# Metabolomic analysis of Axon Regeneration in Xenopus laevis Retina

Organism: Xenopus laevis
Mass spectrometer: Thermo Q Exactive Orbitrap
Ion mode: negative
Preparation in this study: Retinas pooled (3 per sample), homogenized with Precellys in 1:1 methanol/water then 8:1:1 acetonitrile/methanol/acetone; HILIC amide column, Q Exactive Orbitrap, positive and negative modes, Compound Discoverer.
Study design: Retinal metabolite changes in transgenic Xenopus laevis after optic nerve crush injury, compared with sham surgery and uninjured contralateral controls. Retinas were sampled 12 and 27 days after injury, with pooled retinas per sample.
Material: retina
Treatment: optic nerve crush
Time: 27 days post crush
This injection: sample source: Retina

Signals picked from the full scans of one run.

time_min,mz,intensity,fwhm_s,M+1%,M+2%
4.27,203.8440,1.8e4,4,-,-
4.27,214.8796,1.8e4,4,-,-
4.27,135.0038,1.8e4,3,-,-
4.27,203.9467,1.7e4,8,-,-
4.27,244.8067,1.7e4,7,-,-
4.27,118.0135,1.6e4,5,-,-
4.27,161.8491,1.6e4,4,-,-
4.27,157.9668,1.5e4,3,-,-
4.27,314.7291,1.5e4,7,-,-
4.27,246.8049,1.5e4,10,-,-
4.27,179.8413,1.4e4,4,-,-
4.27,159.8592,1.4e4,4,-,-
4.27,163.8462,1.3e4,4,-,-
4.27,210.8235,1.3e4,4,-,-
4.27,208.8264,1.3e4,4,-,-
4.27,229.7908,1.3e4,8,-,-
4.27,224.8266,1.2e4,6,-,-
4.27,194.9148,1.2e4,7,-,-
4.27,188.8608,1.2e4,4,-,-
4.27,107.9846,1.1e4,3,-,-
4.27,174.8642,1.1e4,8,-,-
4.27,220.8140,1.1e4,4,-,-
4.27,134.8676,1.1e4,6,-,-
4.27,130.9557,1.1e4,9,-,-
4.27,184.8859,1.0e4,8,-,-
4.27,135.9119,1.0e4,4,-,-
4.27,211.8305,9.8e3,5,-,-
4.27,222.8295,9.8e3,4,-,-
4.27,267.7482,9.1e3,7,-,-
4.27,178.9036,9.0e3,8,-,-
4.27,173.8674,8.6e3,4,-,-
4.27,248.8870,8.6e3,8,-,-
4.27,144.8927,8.2e3,10,-,-
4.27,258.0537,7.1e3,7,-,-
4.29,204.9437,4.6e4,8,-,-
4.29,336.8590,2.7e4,7,-,-
4.29,312.7313,1.6e4,7,-,-
4.29,215.8682,1.4e4,7,-,-
4.29,232.7635,1.2e4,8,-,-
4.29,326.8301,1.1e4,8,-,-
4.29,144.8939,9.9e3,18,-,-
4.29,350.8747,9.3e3,5,-,-
4.29,197.8893,9.1e3,8,-,-
4.29,217.8652,8.6e3,7,-,-
4.30,310.7334,7.3e3,8,-,-
4.32,158.8700,9.3e3,14,-,-
4.34,125.8992,6.3e4,5,-,-
4.34,142.8956,2.0e4,6,-,-
4.34,192.9283,1.7e4,7,-,-
4.34,316.9481,1.4e4,8,-,-
4.34,230.7661,9.3e3,8,-,-
4.34,179.8617,7.9e3,17,-,-
4.34,194.9238,7.7e3,10,-,-
4.36,180.9724,4.3e4,8,-,-
4.36,248.9605,2.7e4,8,-,-
4.36,182.8960,2.6e4,3,-,-
4.36,335.8622,1.5e4,8,-,-
4.36,325.8332,1.1e4,5,-,-
4.36,264.9346,7.8e3,7,-,-
4.39,144.9908,2.1e4,6,-,-
4.41,196.8108,3.7e4,6,-,-
4.43,198.8079,4.4e4,7,-,-
4.44,142.8957,1.7e4,7,-,-
4.48,182.8960,1.7e4,5,-,-
4.48,105.9592,1.3e4,8,-,-
4.48,213.8024,8.1e3,7,-,-
4.48,238.8580,7.7e3,8,-,-
4.48,300.0968,7.1e3,9,-,-
4.50,198.8079,1.1e5,5,-,-
4.50,166.8324,7.7e4,6,-,-
4.50,186.1030,6.5e4,14,-,-
4.50,200.1188,5.4e4,8,13,-
4.50,173.0843,3.6e4,6,-,-
4.50,128.9585,3.3e4,4,-,-
4.50,159.8686,2.9e4,7,-,-
4.50,68.9944,2.6e4,23,-,-
4.50,172.0832,2.4e4,10,-,-
4.50,224.8033,2.2e4,13,-,-
4.50,126.9348,1.5e4,25,-,-
4.50,246.1247,1.1e4,6,-,-
4.50,241.7577,1.0e4,10,-,-
4.50,270.0652,1.0e4,6,-,-
4.50,243.7551,1.0e4,7,-,-
4.50,159.8778,9.5e3,7,-,-
4.50,239.7602,9.0e3,6,-,-
4.50,328.1280,9.0e3,9,-,-
4.50,172.0923,8.7e3,7,-,-
4.50,211.8054,8.6e3,4,-,-
4.50,218.8169,8.1e3,6,-,-
4.50,222.8295,7.0e3,8,-,-
4.51,189.9309,5.8e4,7,-,-
4.51,180.8990,3.9e4,6,-,-
4.51,144.9908,3.0e4,6,-,-
4.51,439.6844,2.9e4,9,-,-
4.51,194.9881,2.7e4,7,-,-
4.51,102.9556,2.1e4,5,-,-
4.51,107.9926,2.0e4,15,-,-
4.51,382.1637,9.5e3,24,-,-
4.51,454.6767,9.0e3,4,-,-
4.51,452.6798,7.1e3,9,-,-
